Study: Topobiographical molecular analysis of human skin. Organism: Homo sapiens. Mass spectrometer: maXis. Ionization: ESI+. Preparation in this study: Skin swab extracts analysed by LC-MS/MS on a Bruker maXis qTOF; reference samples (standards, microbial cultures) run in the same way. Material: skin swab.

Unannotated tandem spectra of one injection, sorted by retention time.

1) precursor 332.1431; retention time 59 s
• 105.033 476
• 115.951 58
• 134.039 65
• 149.058 999
• 150.064 120
• 167.065 74
• 171.100 113
• 173.081 51
• 217.094 58
• 233.067 53

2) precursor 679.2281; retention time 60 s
• 96.047 78
• 165.019 59
• 283.022 59
• 318.173 56
• 337.103 616
• 338.107 112
• 365.135 999
• 366.136 338
• 398.030 59
• 575.020 59

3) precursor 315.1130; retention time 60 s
• 105.032 447
• 106.037 110
• 149.059 999
• 150.062 160
• 155.073 68
• 183.094 74
• 183.100 71
• 195.972 68
• 227.009 60
• 306.839 58

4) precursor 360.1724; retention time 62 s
• 105.033 264
• 106.036 38
• 163.075 999
• 164.078 129
• 167.074 37
• 173.115 40
• 203.125 40
• 207.060 38
• 281.896 38
• 345.142 37

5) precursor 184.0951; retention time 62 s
• 123.080 819
• 126.064 377
• 141.959 999
• 142.058 459
• 142.971 442
• 159.968 704
• 163.000 393
• 165.087 409
• 169.093 426
• 179.954 409

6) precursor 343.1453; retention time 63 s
• 105.033 327
• 106.039 33
• 163.075 999
• 164.077 161
• 165.924 23
• 183.099 81
• 198.079 21
• 228.032 22
• 237.115 28
• 241.103 21

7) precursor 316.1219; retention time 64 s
• 105.033 648
• 136.930 79
• 149.059 999
• 150.064 269
• 177.095 76
• 193.102 76
• 196.992 73
• 215.979 85
• 270.102 76
• 272.043 70

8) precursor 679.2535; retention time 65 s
• 196.911 46
• 218.996 59
• 315.127 46
• 337.104 322
• 338.105 200
• 365.136 999
• 366.138 280
• 420.900 46
• 532.528 46
• 552.033 57

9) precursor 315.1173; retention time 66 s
• 105.032 352
• 125.097 52
• 149.059 999
• 150.064 156
• 155.102 50
• 192.073 48
• 213.064 48
• 235.062 48
• 245.002 48
• 297.079 58

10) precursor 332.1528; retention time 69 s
• 105.033 281
• 106.036 56
• 137.058 68
• 148.964 63
• 149.059 999
• 150.063 109
• 151.073 61
• 151.096 56
• 181.078 53
• 314.316 58

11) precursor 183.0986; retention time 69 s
• 97.968 171
• 125.061 219
• 137.059 86
• 141.957 264
• 143.995 88
• 153.051 106
• 159.969 140
• 165.091 131
• 181.084 171
• 183.099 999

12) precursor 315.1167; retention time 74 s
• 105.032 291
• 143.102 40
• 149.059 999
• 149.134 42
• 150.063 137
• 157.082 59
• 177.092 59
• 229.076 40
• 253.008 39
• 282.991 39

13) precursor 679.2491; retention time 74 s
• 217.100 59
• 337.103 698
• 338.108 158
• 355.047 62
• 364.983 54
• 365.134 999
• 366.135 237
• 393.115 54
• 411.990 69
• 524.647 52

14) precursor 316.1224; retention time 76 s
• 105.032 144
• 143.071 43
• 149.058 999
• 150.060 109
• 157.084 43
• 177.087 43
• 205.016 45
• 233.067 45
• 278.053 47
• 280.016 47

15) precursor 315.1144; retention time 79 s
• 105.033 307
• 106.034 59
• 133.015 64
• 149.058 999
• 150.062 103
• 163.073 61
• 197.014 59
• 215.034 61
• 221.114 73
• 227.090 61

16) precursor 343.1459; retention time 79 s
• 105.033 390
• 106.038 57
• 155.085 63
• 157.079 54
• 163.074 999
• 164.078 220
• 183.098 136
• 195.958 57
• 221.072 48
• 287.100 52

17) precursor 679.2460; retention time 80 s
• 164.919 34
• 210.083 34
• 243.101 53
• 274.975 39
• 293.111 36
• 337.103 523
• 338.108 168
• 365.134 999
• 366.137 262
• 367.134 53

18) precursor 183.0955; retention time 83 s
• 95.972 108
• 97.966 154
• 125.056 108
• 155.105 120
• 159.968 114
• 163.071 102
• 165.089 194
• 181.046 131
• 181.083 114
• 183.098 999

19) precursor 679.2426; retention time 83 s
• 105.034 46
• 195.035 46
• 209.936 46
• 264.947 51
• 337.102 620
• 338.107 132
• 343.036 46
• 365.135 999
• 366.137 184
• 367.140 62

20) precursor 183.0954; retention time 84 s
• 97.968 104
• 109.040 76
• 123.077 97
• 137.095 159
• 141.955 141
• 142.034 73
• 162.062 73
• 165.091 128
• 181.082 162
• 183.099 999

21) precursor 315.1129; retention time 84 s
• 105.033 328
• 106.036 114
• 118.037 54
• 125.097 49
• 149.059 999
• 150.063 186
• 183.098 65
• 244.983 56
• 256.081 51
• 293.134 51

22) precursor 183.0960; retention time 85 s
• 97.064 96
• 97.969 124
• 113.961 80
• 116.968 59
• 123.079 63
• 125.058 136
• 137.095 61
• 165.089 78
• 181.084 128
• 183.098 999

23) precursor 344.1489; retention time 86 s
• 105.033 322
• 106.037 64
• 118.913 44
• 163.074 999
• 164.078 88
• 183.099 146
• 200.090 50
• 213.070 48
• 248.083 50
• 307.107 48

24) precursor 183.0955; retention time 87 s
• 97.969 250
• 113.960 135
• 125.058 170
• 137.094 110
• 141.957 92
• 153.054 102
• 159.969 165
• 165.091 165
• 181.086 217
• 183.098 999

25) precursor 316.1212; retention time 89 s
• 105.033 121
• 106.035 50
• 113.075 48
• 149.059 999
• 150.065 180
• 169.105 50
• 177.089 52
• 197.078 45
• 244.063 48
• 297.035 58

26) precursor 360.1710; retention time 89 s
• 105.033 321
• 106.037 121
• 151.046 40
• 163.074 999
• 164.079 84
• 164.101 44
• 298.039 44
• 313.203 53
• 319.103 44
• 320.016 46

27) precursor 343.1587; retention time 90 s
• 105.033 450
• 106.039 89
• 150.987 50
• 163.074 999
• 164.078 205
• 183.100 209
• 196.992 54
• 205.039 50
• 305.176 57
• 341.120 63

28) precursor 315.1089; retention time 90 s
• 105.033 442
• 141.052 67
• 149.059 999
• 150.062 172
• 151.041 67
• 151.064 73
• 177.090 137
• 221.072 67
• 257.981 65
• 297.031 67

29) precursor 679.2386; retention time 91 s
• 205.016 75
• 321.016 78
• 337.103 576
• 338.105 221
• 339.217 72
• 352.042 78
• 365.134 999
• 365.181 78
• 366.138 415
• 381.359 72

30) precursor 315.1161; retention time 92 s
• 99.080 50
• 105.032 351
• 141.090 50
• 149.058 999
• 150.060 194
• 172.114 50
• 199.023 55
• 217.041 53
• 223.069 53
• 270.098 57

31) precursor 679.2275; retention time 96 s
• 106.038 73
• 151.063 66
• 181.081 60
• 222.930 60
• 337.103 619
• 338.110 176
• 339.092 58
• 365.134 999
• 366.140 278
• 479.566 66

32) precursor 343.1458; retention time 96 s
• 95.086 44
• 105.033 604
• 123.042 42
• 141.115 50
• 163.075 999
• 164.077 121
• 165.083 54
• 183.089 46
• 197.048 48
• 327.082 52

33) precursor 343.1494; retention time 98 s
• 105.033 472
• 163.074 999
• 164.077 185
• 182.088 45
• 183.098 40
• 202.052 44
• 212.096 47
• 284.039 44
• 301.061 40
• 318.705 51

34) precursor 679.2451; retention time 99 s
• 105.034 70
• 197.011 67
• 337.103 667
• 338.105 291
• 339.147 64
• 344.171 64
• 365.135 999
• 366.137 317
• 367.138 95
• 614.438 70

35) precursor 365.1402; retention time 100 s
• 128.980 594
• 205.090 648
• 227.099 648
• 233.049 648
• 243.097 999
• 244.193 621
• 245.070 594
• 314.894 702
• 321.009 675
• 321.120 621

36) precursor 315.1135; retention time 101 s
• 105.033 266
• 106.041 53
• 138.009 51
• 149.059 999
• 150.063 101
• 155.112 47
• 161.021 46
• 263.093 44
• 273.024 46
• 297.103 57

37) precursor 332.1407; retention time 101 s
• 105.033 230
• 106.044 64
• 107.017 64
• 138.058 73
• 149.059 999
• 150.061 125
• 150.826 67
• 253.093 76
• 274.893 82
• 295.191 73

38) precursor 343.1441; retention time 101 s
• 105.033 413
• 106.036 97
• 163.075 999
• 164.077 176
• 201.996 49
• 209.077 47
• 215.037 51
• 254.027 39
• 291.048 41
• 301.237 41

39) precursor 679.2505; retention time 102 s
• 149.066 57
• 274.979 62
• 337.104 693
• 338.107 187
• 365.136 999
• 366.133 217
• 367.133 70
• 385.115 65
• 405.066 65
• 493.533 60

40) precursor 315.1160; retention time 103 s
• 105.033 259
• 109.027 50
• 127.113 56
• 149.060 999
• 150.063 125
• 177.089 125
• 197.080 52
• 202.185 54
• 261.069 50
• 298.805 48

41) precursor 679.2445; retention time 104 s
• 249.981 49
• 294.078 45
• 310.006 49
• 337.103 468
• 338.110 148
• 357.998 45
• 365.134 999
• 366.137 429
• 367.147 68
• 506.174 49

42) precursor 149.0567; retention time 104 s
• 105.034 164
• 109.069 63
• 113.058 58
• 117.035 71
• 123.081 95
• 125.044 85
• 128.951 53
• 132.004 90
• 140.044 71
• 149.059 999

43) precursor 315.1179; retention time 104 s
• 105.033 349
• 107.039 57
• 129.053 62
• 149.059 999
• 150.061 170
• 177.087 65
• 177.167 88
• 201.039 65
• 209.077 62
• 248.898 62

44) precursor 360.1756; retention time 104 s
• 105.033 377
• 106.037 91
• 150.063 45
• 163.075 999
• 164.077 195
• 179.061 45
• 239.226 49
• 270.095 47
• 317.039 49
• 331.209 45

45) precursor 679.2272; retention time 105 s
• 221.123 45
• 337.103 537
• 338.042 45
• 338.109 132
• 339.140 53
• 365.134 999
• 365.219 45
• 366.137 407
• 367.144 47
• 660.532 81

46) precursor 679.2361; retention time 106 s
• 85.085 42
• 182.026 46
• 277.046 44
• 337.101 451
• 338.100 240
• 339.106 48
• 344.152 48
• 365.134 999
• 366.138 371
• 387.240 44

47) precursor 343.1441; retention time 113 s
• 105.032 229
• 106.036 80
• 149.098 34
• 163.075 999
• 164.079 143
• 171.099 49
• 181.044 30
• 193.048 38
• 292.074 31
• 331.213 31

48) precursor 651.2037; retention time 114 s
• 337.104 999
• 338.103 116
• 339.112 122
• 365.140 52
• 365.197 47
• 415.051 52
• 434.932 47
• 489.012 45
• 540.158 47
• 629.534 47

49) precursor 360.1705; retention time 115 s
• 105.034 477
• 149.023 58
• 163.075 999
• 164.077 122
• 167.072 80
• 171.098 56
• 185.082 72
• 193.000 72
• 326.087 64
• 341.105 61

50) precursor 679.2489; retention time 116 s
• 171.031 64
• 299.153 64
• 321.865 53
• 335.227 76
• 337.103 604
• 338.102 134
• 365.135 999
• 366.138 171
• 367.136 76
• 417.123 80

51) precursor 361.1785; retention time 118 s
• 105.033 465
• 110.070 75
• 127.086 78
• 163.073 999
• 164.079 175
• 167.038 72
• 168.067 85
• 181.051 136
• 305.117 78
• 313.069 81

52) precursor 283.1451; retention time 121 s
• 135.116 234
• 149.133 269
• 171.099 455
• 177.161 227
• 215.197 289
• 223.093 282
• 247.245 227
• 248.139 227
• 265.140 262
• 281.134 999

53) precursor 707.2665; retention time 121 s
• 243.064 80
• 251.111 71
• 365.135 999
• 365.333 71
• 366.137 299
• 467.091 71
• 468.171 86
• 506.152 115
• 529.628 74
• 704.721 74

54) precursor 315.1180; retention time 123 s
• 99.055 66
• 105.033 300
• 106.035 108
• 149.059 999
• 150.063 253
• 156.119 66
• 193.049 69
• 209.079 153
• 274.129 69
• 313.161 79

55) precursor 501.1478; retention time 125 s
• 137.057 269
• 181.049 109
• 283.142 151
• 337.107 193
• 346.895 109
• 379.103 113
• 407.073 122
• 498.652 118
• 499.205 130
• 501.155 999

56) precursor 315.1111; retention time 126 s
• 105.033 254
• 106.035 134
• 136.052 64
• 149.059 999
• 150.061 126
• 152.140 74
• 169.200 69
• 177.087 98
• 197.082 131
• 209.083 110

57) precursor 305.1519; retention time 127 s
• 122.036 213
• 123.040 142
• 127.075 86
• 137.059 999
• 138.064 139
• 139.038 106
• 153.069 86
• 242.089 103
• 285.280 103
• 305.155 479

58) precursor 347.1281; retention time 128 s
• 110.036 64
• 125.059 69
• 137.060 71
• 139.036 103
• 153.053 135
• 154.060 61
• 171.095 73
• 185.080 999
• 186.082 150
• 193.048 118

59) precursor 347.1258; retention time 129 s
• 110.035 108
• 125.059 137
• 127.037 142
• 139.040 94
• 153.053 114
• 154.062 229
• 170.056 171
• 185.080 999
• 186.085 145
• 187.084 92

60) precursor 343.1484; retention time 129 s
• 105.033 322
• 139.031 54
• 163.075 999
• 164.076 112
• 171.097 85
• 181.048 89
• 193.049 71
• 259.023 54
• 280.016 58
• 281.135 58

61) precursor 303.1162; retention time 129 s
• 94.040 120
• 96.998 46
• 122.035 110
• 137.059 999
• 138.066 105
• 153.069 84
• 186.051 44
• 209.058 44
• 265.252 46
• 285.278 108

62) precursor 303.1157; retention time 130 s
• 94.040 114
• 95.052 73
• 122.036 153
• 137.059 999
• 138.061 83
• 181.054 75
• 185.067 78
• 266.065 80
• 273.119 80
• 285.275 112

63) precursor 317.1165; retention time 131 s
• 105.033 191
• 106.036 137
• 149.059 999
• 150.062 199
• 177.086 82
• 182.056 124
• 197.080 159
• 209.080 119
• 251.087 144
• 281.101 92

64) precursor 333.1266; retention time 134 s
• 105.033 391
• 122.037 65
• 137.059 347
• 149.059 999
• 150.064 102
• 167.069 363
• 168.075 120
• 271.101 81
• 279.135 68
• 315.122 154

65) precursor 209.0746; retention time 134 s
• 99.043 145
• 106.036 70
• 107.049 96
• 123.079 136
• 135.083 101
• 149.060 96
• 153.092 96
• 169.120 106
• 198.034 63
• 209.078 999

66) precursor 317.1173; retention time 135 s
• 105.032 207
• 149.059 999
• 194.057 240
• 195.062 330
• 197.080 429
• 209.079 464
• 227.090 379
• 251.088 224
• 263.090 325
• 281.100 215

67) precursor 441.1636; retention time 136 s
• 105.034 745
• 153.091 491
• 209.087 728
• 225.075 542
• 241.134 542
• 251.121 542
• 265.141 999
• 267.114 542
• 282.053 474
• 439.153 576

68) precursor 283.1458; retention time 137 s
• 123.044 492
• 135.119 716
• 167.069 611
• 206.122 522
• 215.031 417
• 235.047 447
• 247.240 432
• 251.072 417
• 265.142 731
• 281.135 999

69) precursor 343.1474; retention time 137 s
• 105.033 466
• 107.087 63
• 135.073 41
• 163.074 999
• 164.079 191
• 181.048 128
• 214.125 41
• 245.086 45
• 281.089 43
• 327.196 166

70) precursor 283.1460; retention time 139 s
• 95.088 245
• 99.041 255
• 103.076 304
• 115.077 255
• 126.100 264
• 137.058 294
• 248.258 264
• 265.137 666
• 268.070 284
• 281.135 999

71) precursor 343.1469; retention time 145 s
• 105.033 564
• 106.036 97
• 153.055 68
• 163.075 999
• 164.079 105
• 181.049 126
• 325.085 97
• 327.074 87
• 339.122 68
• 341.196 95

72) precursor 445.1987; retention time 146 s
• 119.085 60
• 144.098 64
• 145.100 106
• 172.086 66
• 175.072 60
• 189.091 78
• 247.131 196
• 265.142 999
• 266.147 74
• 267.154 70

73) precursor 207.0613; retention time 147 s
• 105.031 159
• 107.046 142
• 119.047 391
• 147.043 615
• 149.058 249
• 171.104 145
• 175.039 919
• 176.034 280
• 192.042 270
• 207.065 999

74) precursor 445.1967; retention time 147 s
• 143.085 104
• 147.077 86
• 148.082 82
• 187.111 86
• 217.118 111
• 247.132 153
• 265.142 999
• 266.144 268
• 267.147 80
• 443.193 71

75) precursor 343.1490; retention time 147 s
• 105.033 515
• 106.036 94
• 137.058 67
• 163.075 999
• 164.075 88
• 181.048 155
• 193.046 71
• 221.061 65
• 309.110 69
• 341.156 88

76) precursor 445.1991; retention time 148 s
• 147.078 32
• 173.093 28
• 193.088 75
• 211.109 36
• 217.120 33
• 235.132 52
• 247.132 194
• 248.134 60
• 265.143 999
• 266.146 119

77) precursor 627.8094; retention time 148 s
• 243.096 347
• 283.151 999
• 284.157 810
• 337.103 357
• 352.163 368
• 365.132 568
• 366.140 589
• 390.222 462
• 411.713 336
• 458.223 505

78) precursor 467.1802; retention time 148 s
• 137.100 674
• 163.036 749
• 211.096 624
• 225.077 824
• 251.092 749
• 267.154 699
• 283.151 999
• 301.057 699
• 317.103 774
• 354.662 649

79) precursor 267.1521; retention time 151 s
• 141.072 199
• 165.093 167
• 167.069 163
• 207.064 267
• 231.098 172
• 233.149 167
• 249.111 999
• 249.148 203
• 265.107 217
• 265.141 633

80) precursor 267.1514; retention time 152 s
• 128.062 136
• 207.093 119
• 225.078 97
• 231.096 144
• 232.156 89
• 249.110 511
• 249.143 144
• 265.105 247
• 265.140 491
• 267.155 999

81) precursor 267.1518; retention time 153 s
• 105.078 85
• 115.054 180
• 141.088 85
• 232.128 108
• 249.110 506
• 249.151 90
• 250.112 113
• 265.105 195
• 265.141 431
• 267.155 999

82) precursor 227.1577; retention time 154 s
• 119.049 82
• 121.027 56
• 147.042 132
• 149.022 80
• 175.038 373
• 176.043 76
• 207.065 999
• 208.067 205
• 209.070 54
• 225.107 62

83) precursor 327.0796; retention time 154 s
• 147.046 482
• 148.052 278
• 175.038 647
• 176.038 267
• 267.268 380
• 285.276 999
• 286.277 352
• 303.284 352
• 325.155 392
• 325.195 465

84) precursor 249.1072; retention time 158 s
• 115.057 444
• 129.072 377
• 133.102 433
• 143.082 400
• 145.066 433
• 157.065 322
• 159.082 366
• 189.093 566
• 204.077 388
• 247.092 999

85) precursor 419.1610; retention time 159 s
• 156.055 245
• 167.069 442
• 173.062 270
• 205.086 999
• 217.085 277
• 235.094 411
• 249.109 211
• 265.109 350
• 330.113 207
• 383.150 195

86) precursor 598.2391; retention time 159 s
• 159.078 107
• 173.060 140
• 204.075 157
• 249.110 999
• 250.112 242
• 251.128 178
• 265.108 195
• 267.121 453
• 337.108 192
• 365.136 154

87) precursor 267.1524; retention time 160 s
• 115.054 87
• 128.061 52
• 173.058 79
• 187.073 68
• 205.084 60
• 249.111 999
• 250.115 165
• 265.105 52
• 265.138 96
• 267.156 322

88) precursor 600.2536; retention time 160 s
• 159.080 98
• 167.069 92
• 187.073 97
• 204.079 135
• 205.085 165
• 249.111 999
• 250.113 152
• 265.104 111
• 267.122 415
• 268.126 84

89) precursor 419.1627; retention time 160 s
• 117.065 248
• 145.064 346
• 205.085 999
• 217.083 423
• 235.096 349
• 236.101 230
• 249.111 245
• 330.110 259
• 383.146 269
• 417.154 251

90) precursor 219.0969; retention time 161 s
• 105.035 269
• 129.066 199
• 131.048 215
• 131.083 166
• 155.106 173
• 174.066 208
• 189.089 868
• 201.091 275
• 217.103 202
• 219.099 999

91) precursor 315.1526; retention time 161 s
• 105.033 263
• 115.055 91
• 149.059 999
• 150.063 205
• 151.039 130
• 209.114 109
• 211.073 170
• 225.090 182
• 279.137 373
• 295.126 133

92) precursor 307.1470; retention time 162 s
• 130.069 100
• 131.084 86
• 152.059 89
• 193.052 89
• 252.167 93
• 268.093 93
• 289.142 100
• 305.135 221
• 305.176 161
• 307.150 999

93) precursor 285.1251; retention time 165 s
• 123.042 734
• 147.097 500
• 189.130 437
• 197.050 453
• 205.090 515
• 207.064 999
• 225.112 453
• 251.124 500
• 265.137 656
• 283.147 609

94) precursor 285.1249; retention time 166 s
• 139.114 566
• 141.093 699
• 205.122 583
• 207.065 999
• 225.113 682
• 263.020 633
• 265.138 832
• 267.173 583
• 281.035 633
• 283.146 966

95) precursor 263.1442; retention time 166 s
• 109.101 319
• 125.095 394
• 171.100 422
• 189.111 272
• 191.138 319
• 205.084 310
• 209.152 389
• 227.123 999
• 227.162 764
• 245.139 506

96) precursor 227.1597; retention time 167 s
• 109.101 302
• 119.049 156
• 123.080 198
• 147.043 272
• 151.111 378
• 169.118 199
• 175.039 583
• 207.064 999
• 208.069 222
• 209.153 298

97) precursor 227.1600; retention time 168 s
• 109.101 514
• 123.079 356
• 125.097 287
• 127.111 274
• 151.110 514
• 173.130 369
• 191.143 388
• 207.063 356
• 207.099 240
• 209.153 999

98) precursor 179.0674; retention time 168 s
• 101.095 310
• 105.069 257
• 123.007 257
• 133.064 363
• 147.044 999
• 148.046 288
• 153.055 386
• 161.060 379
• 163.133 439
• 179.069 961

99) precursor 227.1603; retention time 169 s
• 99.043 306
• 109.101 999
• 123.078 353
• 127.111 735
• 151.112 723
• 169.122 365
• 173.129 306
• 191.142 512
• 209.153 888
• 210.153 314

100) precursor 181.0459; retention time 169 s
• 107.071 139
• 125.064 107
• 145.015 86
• 147.044 275
• 151.073 107
• 153.055 184
• 163.131 337
• 171.064 91
• 179.070 171
• 181.048 999

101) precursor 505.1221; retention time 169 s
• 181.049 661
• 191.143 605
• 205.075 478
• 265.139 492
• 267.154 999
• 268.163 591
• 283.082 492
• 311.130 506
• 383.147 732
• 502.117 535

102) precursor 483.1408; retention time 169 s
• 137.058 220
• 151.036 137
• 153.053 69
• 181.049 999
• 182.050 77
• 199.063 106
• 207.103 69
• 231.062 102
• 325.088 62
• 343.101 197

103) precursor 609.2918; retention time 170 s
• 175.075 42
• 211.061 45
• 265.140 59
• 267.155 999
• 268.157 159
• 323.145 43
• 353.196 48
• 365.132 222
• 366.135 56
• 367.208 64

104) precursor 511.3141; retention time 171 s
• 181.048 105
• 199.062 37
• 265.137 41
• 267.117 27
• 267.156 999
• 268.159 200
• 285.127 56
• 319.105 33
• 343.103 81
• 509.269 31

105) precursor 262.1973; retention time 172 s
• 109.101 287
• 125.096 408
• 127.111 745
• 171.102 305
• 189.112 302
• 209.153 999
• 227.128 453
• 227.162 968
• 245.137 467
• 260.149 311

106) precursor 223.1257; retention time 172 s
• 101.063 87
• 141.958 108
• 160.071 111
• 163.134 242
• 205.089 93
• 207.103 125
• 214.117 169
• 221.078 163
• 221.111 195
• 223.128 999

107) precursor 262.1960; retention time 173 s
• 109.099 193
• 125.095 215
• 127.112 611
• 171.102 283
• 189.110 263
• 209.152 985
• 210.154 224
• 227.126 541
• 227.164 999
• 245.137 293

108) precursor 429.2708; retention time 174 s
• 185.114 162
• 206.085 109
• 256.037 102
• 265.141 332
• 267.120 191
• 267.155 999
• 268.159 342
• 269.132 102
• 275.088 159
• 371.673 99

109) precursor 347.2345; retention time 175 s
• 94.044 56
• 103.054 85
• 122.040 64
• 135.114 52
• 137.059 208
• 163.075 119
• 185.114 999
• 186.118 72
• 295.196 55
• 327.156 74

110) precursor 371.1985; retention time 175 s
• 109.102 260
• 119.084 194
• 133.100 999
• 135.079 264
• 185.112 363
• 191.143 586
• 193.155 285
• 209.154 413
• 211.172 355
• 369.225 809

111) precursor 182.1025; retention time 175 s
• 107.070 248
• 109.025 41
• 123.046 58
• 125.096 55
• 163.132 999
• 164.134 102
• 165.091 84
• 165.126 61
• 180.074 132
• 182.105 77

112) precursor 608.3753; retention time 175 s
• 265.108 85
• 266.111 83
• 267.155 999
• 268.160 141
• 337.106 50
• 363.184 78
• 365.136 107
• 365.198 60
• 367.207 49
• 608.376 74

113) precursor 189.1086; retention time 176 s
• 97.099 214
• 105.031 107
• 107.085 360
• 108.088 102
• 125.095 999
• 135.080 109
• 153.091 260
• 171.101 717
• 172.104 156
• 189.111 649

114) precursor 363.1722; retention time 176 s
• 105.032 506
• 105.068 256
• 137.060 480
• 163.074 999
• 164.082 532
• 221.093 204
• 291.191 223
• 327.170 210
• 345.185 276
• 363.175 210

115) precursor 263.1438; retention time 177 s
• 125.096 409
• 153.088 133
• 171.100 369
• 189.111 281
• 205.086 128
• 209.154 430
• 227.126 999
• 227.162 219
• 245.137 929
• 246.142 148

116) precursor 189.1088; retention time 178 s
• 97.101 241
• 107.085 149
• 125.095 999
• 126.097 134
• 135.080 92
• 143.109 83
• 153.090 156
• 166.973 76
• 171.100 440
• 189.111 512

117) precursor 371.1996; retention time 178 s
• 109.100 302
• 133.100 909
• 135.080 241
• 137.095 551
• 149.132 273
• 191.142 999
• 193.157 297
• 209.152 427
• 211.166 599
• 369.220 350

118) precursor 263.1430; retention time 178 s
• 171.102 493
• 173.057 432
• 189.109 580
• 190.065 378
• 205.086 837
• 209.152 749
• 227.128 999
• 227.162 391
• 245.136 783
• 261.131 371
